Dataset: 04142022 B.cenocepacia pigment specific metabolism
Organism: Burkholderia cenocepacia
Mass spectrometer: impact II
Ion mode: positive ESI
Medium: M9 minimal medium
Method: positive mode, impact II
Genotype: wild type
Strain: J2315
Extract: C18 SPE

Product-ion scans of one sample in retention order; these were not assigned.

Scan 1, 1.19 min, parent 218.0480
m/z (Th),I(rel)
171.0399,100
218.0490,47
142.0414,21
200.0380,21
129.0830,20
171.0938,13
172.0397,10
115.0306,7
173.0363,4
170.0382,3
120.0809,2

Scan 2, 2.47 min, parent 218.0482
m/z (Th),I(rel)
171.0400,100
218.0488,45
142.0417,23
200.0388,20
172.0388,11
115.0304,8
173.0360,3
170.0371,3

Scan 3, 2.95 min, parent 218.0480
m/z (Th),I(rel)
171.0399,100
218.0486,49
142.0415,24
200.0382,21
172.0398,11
115.0307,7
173.0358,3
170.0361,2
143.0399,2
201.0367,2

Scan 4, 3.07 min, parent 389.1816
m/z (Th),I(rel)
389.1819,100
86.0591,25
70.0641,24
380.1760,15
380.6761,8
297.0771,7
327.0890,6
71.0635,6
245.1839,5
242.0718,5
113.0713,4

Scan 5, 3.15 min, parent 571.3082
m/z (Th),I(rel)
230.1131,100
215.1386,32
571.3073,18
70.0642,15
231.1168,9
213.0871,9
243.1339,6
197.1284,5
133.0601,4
86.0956,4
72.0798,4
329.1819,4
216.1420,3
342.2013,2
102.0543,2

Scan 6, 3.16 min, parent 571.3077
m/z (Th),I(rel)
230.1130,100
215.1387,33
571.3080,17
70.0643,15
231.1167,9
213.0870,6
243.1343,6
133.0607,5
86.0960,4
197.1285,4
329.1815,4
72.0797,4
216.1414,3

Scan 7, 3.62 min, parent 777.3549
m/z (Th),I(rel)
777.3541,100
287.1293,35
374.1613,17
288.1273,7
356.1515,6
215.1386,5
655.2504,4
375.1628,4
399.2176,4
385.2429,4
263.1707,3
759.3418,2
459.1788,2

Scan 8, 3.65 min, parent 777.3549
m/z (Th),I(rel)
777.3547,100
287.1296,36
374.1613,16
288.1267,7
385.2444,7
356.1511,6
375.1606,6
215.1388,6
655.2534,5
441.1927,4
263.1722,3
399.2182,3
759.3443,3
289.1271,2
357.1510,2
673.2608,2
645.2672,2
487.1723,2
413.1932,2
505.1835,2
272.1619,2
383.0770,2

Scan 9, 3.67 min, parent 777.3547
m/z (Th),I(rel)
777.3550,100
287.1297,42
374.1610,18
288.1294,11
215.1393,9
385.2455,8
356.1518,6
375.1624,4
655.2496,4
399.2186,4
441.1915,4
263.1710,3
505.1833,2
272.1620,2
759.3483,2
70.0642,2
673.2618,2
386.2486,2
383.0771,2
289.1270,2
338.1395,2
401.0898,2

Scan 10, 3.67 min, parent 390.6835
m/z (Th),I(rel)
389.1821,100
70.0642,26
86.0594,22
380.1769,13
380.6761,10
297.0772,8
390.6836,8
327.0874,6
381.1769,5
287.1302,4
309.0772,4
88.0753,4
325.0726,4
97.1003,4
245.1856,4
71.0641,3
228.1593,3
242.0720,3
173.0498,3
352.1805,3
355.0832,3
113.0704,3

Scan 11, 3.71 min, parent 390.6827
m/z (Th),I(rel)
389.1823,100
86.0595,22
70.0643,22
380.1774,12
380.6772,9
297.0776,8
390.6834,6
327.0883,5
245.1861,4
381.1751,4
325.0732,4
97.1005,4
287.1289,4
173.0502,3
242.0718,3
309.0782,3
71.0647,3
371.1704,3
228.1597,3
371.6689,3
355.0830,3
88.0748,3

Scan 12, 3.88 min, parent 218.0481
m/z (Th),I(rel)
171.0398,100
218.0482,79
172.0387,12
115.0306,10
142.0415,9
200.0383,9
173.0368,5
170.0367,4
120.0807,3
144.0301,2

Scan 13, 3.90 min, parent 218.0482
m/z (Th),I(rel)
171.0399,100
218.0489,71
172.0390,12
200.0377,9
115.0306,8
142.0420,8
120.0800,5
173.0367,4
170.0347,2

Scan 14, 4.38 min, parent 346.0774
m/z (Th),I(rel)
346.0785,100
299.0697,39
253.0821,17
251.0668,12
284.0459,11
328.0680,8
271.0381,8
330.0471,7
312.0376,6
283.0387,6
86.0955,5
285.0532,5
222.0425,4
300.0703,4
286.0609,4
269.0225,4
313.0445,4
270.0707,4
70.0642,3
252.0727,3
255.0483,3
244.1290,2

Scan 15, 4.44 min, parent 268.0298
m/z (Th),I(rel)
268.0306,100
205.0452,73
234.0428,64
219.0196,61
237.9834,46
253.0074,32
129.0499,22
220.0276,20
190.0212,19
176.0471,16
128.0429,16
161.0232,13
206.0099,13
221.0344,12
191.0288,12
143.0648,11
96.0710,10
157.0405,9
208.9847,8
218.0105,7
130.0594,7
207.0424,6

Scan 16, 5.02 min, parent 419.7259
m/z (Th),I(rel)
230.1135,100
70.0642,71
155.0816,31
183.1495,20
217.1345,18
86.0957,13
231.1155,12
365.2177,11
245.1275,10
127.0874,9
116.0712,9
337.2250,9
120.0813,8
403.1402,8
213.0888,8
110.0717,6
71.0678,6

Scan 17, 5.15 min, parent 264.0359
m/z (Th),I(rel)
217.0278,100
264.0361,50
170.0359,11
173.0548,10
218.0298,8
171.0386,7
219.0234,6
202.0039,6
246.0278,5
70.0640,3

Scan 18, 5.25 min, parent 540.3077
m/z (Th),I(rel)
215.1388,100
200.1391,53
70.0643,28
228.1345,26
86.0960,17
216.1422,12
155.1179,10
316.1856,9
540.3080,8
183.1124,8
308.1975,7
426.7455,6
201.1427,5
409.2447,5
183.1493,5
141.1018,5
211.1430,4
231.0562,4
195.1125,4
427.2449,3
426.2719,3
229.1356,3

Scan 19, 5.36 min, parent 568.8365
m/z (Th),I(rel)
230.1133,100
70.0642,24
568.8364,22
226.1186,19
231.1164,11
468.2454,11
213.0871,10
339.2025,9
129.1018,7
133.0605,6
86.0959,5
72.0799,4
228.1705,4
243.1353,4
198.1240,3
329.1819,3
469.2482,3
84.0801,2
227.1215,2
115.0861,2

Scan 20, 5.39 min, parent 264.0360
m/z (Th),I(rel)
217.0270,100
264.0362,69
184.0470,12
218.0287,11
246.0245,8
204.0196,6
202.0033,5
219.0255,5
173.0050,5

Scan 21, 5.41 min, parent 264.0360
m/z (Th),I(rel)
217.0277,100
264.0359,72
246.0246,11
218.0286,9
184.0468,9
219.0230,8
204.0194,7
202.0031,6
70.0637,6
173.0052,6
216.0229,5

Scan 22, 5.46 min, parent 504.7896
m/z (Th),I(rel)
230.1134,100
70.0642,40
226.1188,16
229.1539,15
231.1159,12
213.0863,11
86.0955,9
235.1188,8
72.0794,7
339.2029,7
504.7870,7
197.1268,6
101.0710,5
115.0860,5
133.0607,5
169.1322,4
268.0305,4
84.0446,4
468.2452,4
116.0706,4

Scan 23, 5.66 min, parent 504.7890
m/z (Th),I(rel)
230.1132,100
70.0642,34
226.1186,18
213.0869,11
231.1168,10
339.2023,7
101.0704,7
72.0798,6
133.0605,6
325.1883,5
197.1281,5
86.0955,5
468.2455,5
504.7883,5
198.1236,4
115.0864,3
169.1336,3
329.1814,3
243.1358,3
71.0665,2
227.1222,2
438.2706,2

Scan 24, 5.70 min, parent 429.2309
m/z (Th),I(rel)
263.1389,100
70.0641,94
215.1393,54
209.1067,28
237.1021,23
72.0801,23
182.0958,21
429.2309,20
264.1398,18
71.0642,12
220.0762,10
254.1310,10
216.1405,6
210.1094,6
306.1606,6
86.0967,6
116.0695,5
120.0800,5

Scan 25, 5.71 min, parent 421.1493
m/z (Th),I(rel)
421.1505,100
403.1407,11
375.1492,11
374.1423,5
330.1578,4
222.0434,3
345.1436,3
70.0641,2
376.1572,2
230.1134,1
174.0388,1
392.1535,1
329.1483,1
404.1453,1
357.1389,1
120.0815,1
298.1324,1
130.0665,1
178.0704,1
84.0794,1
116.0697,1

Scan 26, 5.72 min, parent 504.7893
m/z (Th),I(rel)
230.1136,100
70.0643,33
226.1182,15
231.1163,9
213.0870,8
339.2025,6
504.7887,6
133.0604,5
229.1537,5
101.0703,5
86.0954,4
197.1274,4
468.2460,4
72.0800,4
198.1265,3
325.1867,3
115.0863,3

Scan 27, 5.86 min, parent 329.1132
m/z (Th),I(rel)
329.1133,100
311.1035,42
266.1101,34
284.1196,9
265.1024,9
293.0934,8
237.1098,7
253.1067,5
312.1068,4
70.0645,3

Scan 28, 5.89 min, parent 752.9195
m/z (Th),I(rel)
215.1385,100
653.3590,53
752.9214,47
344.1816,36
340.1625,27
229.1548,18
751.3646,18
453.2451,16
654.3599,16
226.1180,16
216.1419,15
70.0643,14
316.1846,12
227.1023,9
275.1969,9
263.1392,8
357.1895,7
230.1116,6
173.1283,6
199.1052,5

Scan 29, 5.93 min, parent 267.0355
m/z (Th),I(rel)
220.0271,100
191.0290,81
249.0255,70
114.0266,35
222.0428,34
129.0505,28
172.0241,23
143.0261,22
207.0195,21
215.0376,19
162.0302,15
176.0546,10
173.0312,10
193.0248,9
115.0353,9
205.0045,8
206.0116,8
157.0411,8
115.0030,7
128.0439,7
158.0495,7
186.0394,6

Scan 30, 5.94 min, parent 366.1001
m/z (Th),I(rel)
202.0341,100
249.0432,76
231.0320,25
70.0651,5

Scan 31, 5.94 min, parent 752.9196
m/z (Th),I(rel)
215.1390,100
653.3609,61
752.9210,59
340.1612,27
226.1184,20
453.2461,18
654.3658,18
70.0645,16
216.1419,14
751.3677,13
316.1871,11
229.1541,10
638.3475,8
344.1797,8
379.0635,7
230.1141,7
425.2546,7
244.1281,7
263.1398,5
537.3028,5
173.1279,4
101.0697,4

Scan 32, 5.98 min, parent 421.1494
m/z (Th),I(rel)
421.1498,100
403.1396,22
374.1416,10
375.1493,7
345.1431,3
376.1564,3
330.1562,2
328.1406,2
385.1296,2
404.1441,1
329.1488,1
356.1315,1
357.1381,1
402.1366,1
298.1343,1
327.1351,1
359.1214,1
358.1453,1
373.1370,1
346.1490,1
392.1537,1
70.0647,1

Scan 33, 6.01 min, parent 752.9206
m/z (Th),I(rel)
215.1391,100
653.3621,56
752.9227,48
340.1623,29
226.1193,17
654.3654,16
453.2462,16
70.0644,14
316.1871,13
216.1421,11
638.3486,7
341.1661,6
425.2496,6
230.1133,6
426.2429,5
173.1283,5
454.2490,5
540.2761,5
357.1892,4
655.3683,4
409.2432,4
308.1961,4

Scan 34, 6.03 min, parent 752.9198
m/z (Th),I(rel)
215.1392,100
653.3620,63
752.9230,48
340.1625,27
654.3659,19
226.1188,18
453.2461,16
70.0642,14
216.1425,12
316.1868,11
638.3538,8
230.1141,7
425.2518,7
341.1647,5
409.2439,5
173.1281,5
545.2936,4
426.2398,4
454.2484,4
540.2778,4
537.3057,4
744.4110,4

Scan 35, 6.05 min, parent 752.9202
m/z (Th),I(rel)
215.1390,100
653.3605,64
752.9219,54
340.1614,30
453.2462,19
654.3646,18
226.1189,18
316.1874,14
216.1427,14
70.0644,13
425.2506,9
638.3502,8
230.1129,7
341.1649,6
545.2934,5
454.2474,5
173.1286,5
537.3026,5
540.2758,4
409.2448,4
201.1241,4
655.3653,4

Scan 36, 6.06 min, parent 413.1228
m/z (Th),I(rel)
413.1233,100
395.1135,17
367.1213,9
70.0641,7
368.1269,5
366.1125,5
116.0703,4

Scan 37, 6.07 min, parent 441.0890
m/z (Th),I(rel)
394.0804,100
300.0801,53
333.0608,48
332.0530,34
299.0711,14
376.0724,14
347.0721,11
70.0645,9
288.0810,7
222.0454,6
395.0771,6
393.0754,5
116.0715,5
229.1549,5
86.0951,4

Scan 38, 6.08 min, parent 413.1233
m/z (Th),I(rel)
413.1228,100
395.1121,18
367.1219,8
70.0639,6
368.1295,5

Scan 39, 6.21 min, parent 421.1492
m/z (Th),I(rel)
421.1501,100
403.1398,35
374.1414,18
375.1485,6
345.1435,5
328.1403,3
385.1289,3
376.1563,3
404.1436,3
356.1313,3
298.1339,2
357.1391,2
402.1359,2
329.1469,2
327.1336,2
330.1561,1
373.1387,1
346.1512,1
358.1459,1
359.1224,1

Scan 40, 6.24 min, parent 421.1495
m/z (Th),I(rel)
421.1496,100
403.1391,40
374.1414,22
345.1428,5
375.1482,5
328.1409,4
385.1296,4
404.1432,3
357.1376,3
298.1346,3
356.1319,3
376.1576,2
402.1363,2
327.1330,2
329.1472,2
373.1432,2
358.1464,2
359.1227,1
346.1495,1
330.1574,1

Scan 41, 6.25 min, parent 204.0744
m/z (Th),I(rel)
204.0749,100
175.0763,18
118.0629,9
174.0557,5

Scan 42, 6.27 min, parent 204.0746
m/z (Th),I(rel)
204.0747,100
175.0765,18
118.0634,11
174.0536,4
119.0663,4
120.0679,4
147.0811,3
132.0435,3

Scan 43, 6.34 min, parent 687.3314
m/z (Th),I(rel)
229.1550,100
687.3330,57
70.0643,30
440.2516,23
217.0822,17
212.1034,14
230.1587,12
288.1205,10
167.0818,8
441.2544,6
230.1148,6
534.2214,6
678.8198,5
619.2727,5
86.0958,5
679.3245,4
551.7951,4
678.3273,4
120.0807,4
185.0918,4
189.0874,4
309.1463,4

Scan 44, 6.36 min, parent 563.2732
m/z (Th),I(rel)
229.1547,100
342.2388,93
222.0430,40
563.2750,33
70.0643,28
86.0957,21
343.2416,13
230.1573,9
174.0395,8
183.1495,8
307.1333,6
211.1447,6
188.0544,5
178.0697,5
224.0376,2

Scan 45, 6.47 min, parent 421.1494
m/z (Th),I(rel)
421.1501,100
403.1397,53
374.1415,29
345.1434,8
375.1475,5
385.1287,5
328.1406,5
404.1431,4
356.1318,4
357.1392,4
298.1343,4
376.1571,3
327.1334,3
402.1362,3
329.1478,3
373.1373,2
359.1217,2
358.1463,2
346.1492,1

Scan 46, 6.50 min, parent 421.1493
m/z (Th),I(rel)
421.1497,100
403.1394,51
374.1412,27
345.1432,7
328.1405,5
375.1475,5
385.1293,4
357.1389,4
404.1427,3
298.1341,3
356.1315,3
376.1554,3
402.1364,3
327.1328,3
329.1472,2
358.1450,2
373.1371,2
359.1232,2
346.1492,1

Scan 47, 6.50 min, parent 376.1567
m/z (Th),I(rel)
376.1565,100
330.1565,12
329.1484,10
358.1469,9
70.0643,5

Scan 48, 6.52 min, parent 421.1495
m/z (Th),I(rel)
421.1498,100
403.1393,50
374.1411,29
345.1428,7
328.1399,5
375.1470,5
404.1426,4
357.1381,4
385.1286,4
376.1561,3
402.1359,3
298.1340,3
356.1308,3
327.1328,3
329.1474,2
359.1223,2
358.1456,2
373.1371,2
346.1491,1

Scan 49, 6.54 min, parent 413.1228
m/z (Th),I(rel)
413.1235,100
395.1139,49
367.1188,18
366.1166,14
248.0222,10
321.1179,7
396.1169,6
295.0303,5
339.1257,5
368.1276,5
337.1175,4
277.0200,4
377.1019,3
349.1094,3
369.1313,3
320.1100,3
350.1194,2
322.1218,2

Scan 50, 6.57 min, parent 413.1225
m/z (Th),I(rel)
413.1237,100
395.1139,45
248.0222,17
367.1189,15
366.1158,13
295.0309,11
321.1167,7
396.1184,7
277.0208,5
339.1247,5
377.1025,4
368.1244,4
350.1181,4
70.0638,3
349.1097,3

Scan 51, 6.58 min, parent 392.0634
m/z (Th),I(rel)
392.0650,100
331.0405,47
345.0572,31
346.0642,14
317.0659,11
332.0530,9
330.0343,8
70.0640,5

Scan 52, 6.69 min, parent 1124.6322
m/z (Th),I(rel)
1124.6326,100
926.4960,39
583.3230,32
927.4994,19
781.4595,15
455.2643,13
344.1815,12
342.1813,10
584.3270,10
782.4622,6
472.2405,6
928.4995,5
454.2288,4
653.4019,4
472.2920,4
682.3915,4
199.1436,3
555.3311,3
456.2682,3
296.1963,3
486.2710,3
585.3270,3

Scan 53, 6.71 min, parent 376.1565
m/z (Th),I(rel)
376.1564,100
329.1476,12
358.1463,12
330.1562,11
300.1516,5
331.1624,4

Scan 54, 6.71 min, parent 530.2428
m/z (Th),I(rel)
230.1133,100
70.0643,35
291.1015,18
222.0427,12
231.1156,11
155.0802,10
213.0885,9
183.1492,8
229.1537,7
133.0600,6
245.1290,6
530.2441,5
217.1332,5
337.2207,4
252.1347,3

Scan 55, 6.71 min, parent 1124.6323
m/z (Th),I(rel)
1124.6315,100
926.4951,38
583.3221,32
927.4977,19
781.4584,15
455.2641,13
344.1811,11
342.1801,10
584.3261,10
782.4613,6
472.2393,6
928.5021,5
454.2292,4
653.4010,4
472.2895,4
682.3899,3
555.3295,3
456.2674,3
486.2690,3
199.1435,2
585.3286,2
296.1957,2

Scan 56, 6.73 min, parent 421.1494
m/z (Th),I(rel)
421.1499,100
403.1397,37
385.1292,28
356.1310,17
298.1351,15
374.1421,9
327.1322,9
345.1450,4
357.1377,4
358.1467,3
375.1492,3
329.1494,3
404.1440,3
386.1336,2
328.1410,2
402.1339,2
376.1584,2
299.1396,2
384.1253,2
359.1239,2
300.1504,2
341.1125,1

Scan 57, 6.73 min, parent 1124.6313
m/z (Th),I(rel)
1124.6343,100
926.4963,32
583.3236,28
927.4991,14
781.4594,13
344.1814,12
455.2643,12
342.1809,10
584.3273,8
472.2398,6
782.4633,5
472.2903,4
653.4017,4
454.2298,4
928.5043,4
456.2678,3
682.3929,3
486.2703,3
555.3306,3
199.1445,3
455.2179,2
585.3288,2

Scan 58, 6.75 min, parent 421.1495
m/z (Th),I(rel)
421.1503,100
403.1406,31
385.1299,25
298.1352,15
356.1318,14
374.1427,10
327.1339,8
358.1486,4
345.1430,3
376.1556,3
329.1488,3
328.1392,3
375.1486,3
357.1392,2
404.1441,2
386.1300,2
384.1263,2
402.1377,2
299.1384,1
355.1263,1
359.1235,1
70.0640,1

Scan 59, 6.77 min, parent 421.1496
m/z (Th),I(rel)
421.1507,100
403.1404,38
385.1301,30
298.1354,17
356.1314,17
374.1425,11
327.1332,8
358.1465,4
345.1463,4
357.1372,4
329.1504,3
404.1432,3
375.1501,3
328.1396,3
386.1314,2
376.1568,2
299.1404,2
70.0645,2
402.1342,2
359.1237,2
300.1518,1
384.1257,1

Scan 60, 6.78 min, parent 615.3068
m/z (Th),I(rel)
230.1137,100
70.0643,15
222.0434,9
615.3068,8
231.1164,8
226.1196,6
293.1168,5
213.0885,5
72.0799,5
86.0953,4
133.0601,4
229.1561,4
116.0699,4
567.3129,3
339.2013,3

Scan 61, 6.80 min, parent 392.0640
m/z (Th),I(rel)
392.0648,100
331.0409,38
345.0563,36
346.0642,15
317.0665,13
332.0527,10
330.0339,10
284.0866,6
288.0676,4
303.0606,4
316.0608,4
273.0450,4
272.0846,4
344.0532,3
312.0780,3
271.0794,2
297.0528,2

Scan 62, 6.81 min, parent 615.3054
m/z (Th),I(rel)
230.1133,100
222.0438,17
70.0640,17
231.1167,12
213.0874,9
615.3087,7
226.1188,6
86.0960,5
72.0798,5
468.2448,5
229.1543,4
567.3109,4
197.1282,3

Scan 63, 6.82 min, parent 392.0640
m/z (Th),I(rel)
392.0641,100
331.0401,41
345.0565,40
346.0640,19
317.0653,18
332.0513,10
330.0336,9
288.0667,6
272.0856,5
284.0846,5
273.0424,4
303.0567,4
347.0585,4
316.0586,3
312.0765,2
344.0551,2
333.0369,2
271.0788,2
390.1351,1
297.0538,1
